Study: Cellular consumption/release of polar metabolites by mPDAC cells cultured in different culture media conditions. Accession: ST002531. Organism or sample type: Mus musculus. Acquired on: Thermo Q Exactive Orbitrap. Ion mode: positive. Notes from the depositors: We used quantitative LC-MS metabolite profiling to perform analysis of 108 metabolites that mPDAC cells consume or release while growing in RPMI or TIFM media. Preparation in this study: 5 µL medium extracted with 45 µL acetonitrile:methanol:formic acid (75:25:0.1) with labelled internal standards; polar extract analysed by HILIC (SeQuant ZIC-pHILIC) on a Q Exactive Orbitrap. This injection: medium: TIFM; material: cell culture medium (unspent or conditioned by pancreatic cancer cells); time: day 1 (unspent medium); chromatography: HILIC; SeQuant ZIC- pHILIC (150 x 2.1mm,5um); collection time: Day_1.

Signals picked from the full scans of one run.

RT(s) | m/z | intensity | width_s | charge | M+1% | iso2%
680 | 629.841 | 7.0e4 | 10 | - | - | -
680 | 266.110 | 6.4e4 | 23 | - | - | -
680 | 256.929 | 5.4e4 | 14 | - | - | -
680 | 232.095 | 5.4e4 | 11 | - | - | -
680 | 460.825 | 5.0e4 | 12 | - | - | -
680 | 188.958 | 4.6e4 | 20 | - | - | -
680 | 634.797 | 4.5e4 | 7 | - | - | -
680 | 201.113 | 4.5e4 | 41 | - | - | -
681 | 229.095 | 5.8e4 | 11 | - | - | -
682 | 436.880 | 8.3e4 | 13 | - | - | -
682 | 536.821 | 4.4e4 | 10 | - | - | -
684 | 252.081 | 1.0e5 | 12 | - | - | -
684 | 278.911 | 4.6e4 | 26 | - | - | -
684 | 482.406 | 4.1e4 | 88 | - | - | -
684 | 534.857 | 4.0e4 | 14 | - | - | -
684 | 357.935 | 3.9e4 | 23 | - | - | -
685 | 478.836 | 1.2e5 | 22 | - | - | -
685 | 132.072 | 6.2e4 | 33 | - | - | -
685 | 218.125 | 5.4e4 | 13 | - | - | -
685 | 225.149 | 4.1e4 | 11 | - | - | -
686 | 174.615 | 9.6e4 | 13 | - | - | -
686 | 338.902 | 7.7e4 | 24 | - | - | -
686 | 84.064 | 5.2e4 | 41 | - | - | -
686 | 300.984 | 3.8e4 | 37 | - | - | -
688 | 82.048 | 4.1e4 | 58 | - | - | -
688 | 200.103 | 4.0e4 | 71 | - | - | -
690 | 278.064 | 2.9e5 | 20 | - | - | -
690 | 273.038 | 4.0e4 | 14 | - | - | -
691 | 261.038 | 4.1e5 | 13 | 1 | 8 | -
691 | 174.113 | 4.0e5 | 19 | - | - | -
691 | 243.027 | 2.8e5 | 17 | - | - | -
691 | 198.098 | 2.0e5 | 16 | - | - | -
691 | 458.862 | 5.4e4 | 19 | - | - | -
691 | 273.148 | 3.8e4 | 5 | - | - | -
692 | 283.020 | 3.0e5 | 19 | - | - | -
692 | 647.460 | 4.8e4 | 54 | - | - | -
692 | 309.016 | 4.6e4 | 12 | - | - | -
692 | 402.978 | 4.4e4 | 13 | - | - | -
692 | 300.193 | 4.4e4 | 24 | - | - | -
692 | 673.299 | 4.3e4 | 31 | - | - | -
692 | 212.109 | 4.2e4 | 6 | - | - | -
692 | 142.123 | 3.9e4 | 110 | - | - | -
693 | 244.080 | 5.3e5 | 16 | 1 | 8 | -
693 | 262.051 | 1.4e5 | 34 | - | - | -
693 | 185.069 | 9.2e4 | 13 | - | - | -
693 | 308.075 | 6.5e4 | 11 | - | - | -
693 | 222.118 | 5.6e4 | 15 | - | - | -
694 | 203.053 | 4.9e5 | 16 | 1 | 8 | -
694 | 272.126 | 3.2e5 | 12 | - | - | -
694 | 380.859 | 1.1e5 | 25 | - | - | -
694 | 219.006 | 7.2e4 | 12 | - | - | -
694 | 111.056 | 4.0e4 | 70 | - | - | -
694 | 315.159 | 3.8e4 | 10 | - | - | -
696 | 313.030 | 6.7e4 | 12 | - | - | -
696 | 386.993 | 5.2e4 | 12 | - | - | -
696 | 673.800 | 4.6e4 | 31 | - | - | -
697 | 360.885 | 4.4e4 | 27 | - | - | -
698 | 300.892 | 8.7e4 | 21 | - | - | -
699 | 240.926 | 1.2e5 | 34 | - | - | -
699 | 484.118 | 9.9e4 | 23 | - | - | -
699 | 257.108 | 8.1e4 | 13 | - | - | -
699 | 564.799 | 3.7e4 | 17 | - | - | -
700 | 255.131 | 5.4e4 | 12 | - | - | -
700 | 638.075 | 4.0e4 | 13 | - | - | -
702 | 134.118 | 4.4e5 | 25 | 1 | 9 | -
702 | 140.156 | 2.5e5 | 23 | - | - | -
702 | 349.213 | 6.0e4 | 24 | - | - | -
703 | 584.090 | 1.0e5 | 11 | - | - | -
703 | 183.171 | 8.9e4 | 17 | - | - | -
703 | 104.067 | 5.0e4 | 31 | - | - | -
704 | 262.908 | 1.4e5 | 22 | - | - | -
704 | 404.866 | 6.6e4 | 12 | - | - | -
704 | 114.062 | 4.6e4 | 24 | - | - | -
704 | 380.895 | 4.5e4 | 57 | - | - | -
704 | 341.919 | 4.2e4 | 21 | - | - | -
704 | 322.966 | 3.9e4 | 11 | - | - | -
705 | 142.948 | 2.7e5 | 31 | - | - | -
705 | 183.975 | 1.2e5 | 24 | - | - | -
705 | 599.141 | 6.1e4 | 13 | - | - | -
705 | 424.007 | 5.4e4 | 5 | - | - | -
705 | 375.940 | 5.2e4 | 7 | - | - | -
705 | 340.885 | 5.0e4 | 17 | - | - | -
705 | 114.071 | 4.9e4 | 32 | - | - | -
706 | 398.070 | 4.9e4 | 13 | - | - | -
708 | 337.173 | 4.4e4 | 32 | - | - | -
709 | 301.164 | 3.6e5 | 12 | - | - | -
709 | 291.131 | 1.9e5 | 11 | - | - | -
709 | 189.124 | 5.6e4 | 106 | - | - | -
709 | 100.087 | 3.8e4 | 103 | - | - | -
710 | 331.155 | 8.5e4 | 11 | - | - | -
710 | 318.125 | 7.1e4 | 31 | - | - | -
710 | 353.137 | 4.7e4 | 12 | - | - | -
711 | 115.070 | 2.5e5 | 65 | - | - | -
711 | 386.048 | 4.3e4 | 7 | - | - | -
711 | 333.087 | 3.8e4 | 21 | - | - | -
713 | 364.066 | 2.0e5 | 12 | - | - | -
713 | 608.239 | 1.4e5 | 11 | - | - | -
714 | 402.979 | 1.1e5 | 17 | - | - | -
714 | 152.057 | 6.0e4 | 13 | - | - | -
715 | 228.124 | 7.0e4 | 145 | - | - | -
715 | 638.183 | 6.4e4 | 8 | - | - | -
716 | 449.078 | 5.8e5 | 16 | - | - | -
716 | 199.033 | 1.5e5 | 15 | - | - | -
716 | 203.151 | 1.0e5 | 16 | - | - | -
716 | 360.997 | 1.0e5 | 15 | - | - | -
716 | 709.108 | 6.4e4 | 11 | - | - | -
716 | 424.051 | 5.3e4 | 10 | - | - | -
716 | 424.961 | 4.8e4 | 15 | - | - | -
716 | 565.032 | 4.8e4 | 8 | - | - | -
716 | 451.074 | 4.1e4 | 17 | - | - | -
716 | 569.037 | 4.0e4 | 6 | - | - | -
717 | 261.038 | 4.8e5 | 12 | 1 | 8 | -
717 | 225.016 | 3.7e5 | 12 | - | - | -
717 | 243.027 | 2.1e5 | 15 | - | - | -
717 | 308.092 | 1.6e5 | 64 | - | - | -
717 | 177.051 | 1.5e5 | 12 | - | - | -
717 | 687.125 | 8.5e4 | 10 | - | - | -
717 | 346.028 | 4.3e4 | 11 | - | - | -
717 | 339.056 | 4.0e4 | 15 | - | - | -
719 | 211.178 | 3.5e5 | 17 | - | - | -
719 | 127.039 | 1.3e5 | 13 | - | - | -
719 | 207.006 | 1.3e5 | 13 | - | - | -
719 | 388.159 | 1.1e5 | 12 | - | - | -
719 | 212.086 | 1.1e5 | 54 | - | - | -
719 | 298.053 | 9.8e4 | 13 | - | - | -
719 | 521.069 | 8.7e4 | 10 | - | - | -
719 | 315.159 | 7.7e4 | 13 | - | - | -
719 | 543.051 | 7.5e4 | 11 | - | - | -
719 | 266.043 | 6.3e4 | 12 | - | - | -
719 | 284.054 | 5.8e4 | 12 | - | - | -
719 | 173.118 | 5.5e4 | 89 | - | - | -
719 | 434.240 | 4.6e4 | 13 | - | - | -
720 | 136.043 | 1.4e5 | 82 | - | - | -
720 | 450.082 | 9.4e4 | 16 | - | - | -
720 | 430.095 | 8.3e4 | 12 | - | - | -
720 | 104.067 | 6.5e4 | 15 | - | - | -
720 | 339.015 | 6.1e4 | 12 | - | - | -
720 | 159.520 | 6.0e4 | 12 | - | - | -
720 | 122.027 | 4.0e4 | 13 | - | - | -
721 | 305.002 | 1.4e5 | 16 | - | - | -
721 | 187.001 | 5.3e4 | 15 | - | - | -
722 | 216.688 | 2.3e5 | 19 | - | - | -
722 | 287.137 | 2.0e5 | 12 | - | - | -
722 | 471.060 | 8.1e4 | 16 | - | - | -
722 | 115.064 | 6.7e4 | 59 | - | - | -
722 | 204.027 | 4.0e4 | 12 | - | - | -
723 | 277.104 | 6.8e5 | 11 | 1 | 11 | -
723 | 370.075 | 5.9e4 | 15 | - | - | -
723 | 216.186 | 4.6e4 | 15 | - | - | -
725 | 300.180 | 2.3e5 | 11 | - | - | -
727 | 162.097 | 8.7e5 | 68 | - | - | -
727 | 107.100 | 4.4e4 | 23 | - | - | -
728 | 315.199 | 2.9e5 | 15 | - | - | -
728 | 251.097 | 5.7e4 | 38 | - | - | -
728 | 404.866 | 3.8e4 | 21 | - | - | -
729 | 136.049 | 7.0e4 | 61 | - | - | -
731 | 476.190 | 1.4e5 | 24 | 1 | 22 | -
731 | 262.125 | 7.2e4 | 36 | - | - | -
731 | 402.877 | 4.9e4 | 18 | - | - | -
731 | 114.062 | 4.9e4 | 35 | - | - | -
731 | 243.000 | 4.1e4 | 28 | - | - | -
731 | 265.199 | 3.8e4 | 34 | - | - | -
732 | 105.043 | 8.5e5 | 55 | 1 | 5 | -
732 | 360.325 | 4.3e4 | 49 | - | - | -
733 | 157.081 | 2.0e5 | 68 | - | - | -
734 | 164.931 | 1.6e5 | 39 | - | - | -
734 | 220.926 | 1.0e5 | 38 | - | - | -
734 | 405.201 | 4.8e4 | 44 | - | - | -
734 | 340.885 | 4.2e4 | 16 | - | - | -
736 | 261.122 | 4.7e5 | 44 | - | - | -
736 | 290.099 | 4.9e4 | 13 | - | - | -
736 | 261.953 | 4.2e4 | 27 | - | - | -
737 | 318.143 | 8.4e4 | 17 | - | - | -
737 | 79.990 | 4.5e4 | 52 | - | - | -
738 | 316.189 | 7.8e4 | 35 | - | - | -
738 | 354.337 | 5.4e4 | 7 | - | - | -
739 | 83.061 | 8.2e5 | 7 | - | - | -
739 | 300.133 | 2.7e5 | 17 | - | - | -
740 | 171.138 | 3.7e4 | 42 | - | - | -
742 | 128.954 | 2.8e5 | 40 | - | - | -
743 | 159.517 | 4.7e4 | 34 | - | - | -
743 | 212.954 | 4.3e4 | 12 | - | - | -
744 | 164.129 | 5.0e5 | 25 | 1 | 9 | -
744 | 679.105 | 4.0e4 | 11 | - | - | -
745 | 655.210 | 8.1e4 | 13 | - | - | -
745 | 638.076 | 4.0e4 | 10 | - | - | -
745 | 144.928 | 3.9e4 | 33 | - | - | -
746 | 307.084 | 5.8e5 | 12 | 2 | 23 | -
746 | 157.170 | 4.1e5 | 59 | - | - | -
746 | 315.159 | 1.2e5 | 12 | - | - | -
746 | 484.118 | 4.1e4 | 15 | - | - | -
748 | 633.227 | 8.8e5 | 13 | 1 | 6 | 9
748 | 234.078 | 7.8e5 | 16 | 1 | 8 | 7
748 | 377.147 | 6.2e5 | 13 | - | - | -
748 | 287.137 | 3.8e5 | 12 | - | - | -
748 | 317.118 | 2.0e5 | 10 | - | - | -
748 | 372.191 | 1.5e5 | 13 | - | - | -
748 | 632.224 | 1.4e5 | 12 | - | - | -
748 | 302.148 | 9.3e4 | 39 | - | - | -
748 | 342.203 | 5.7e4 | 75 | - | - | -
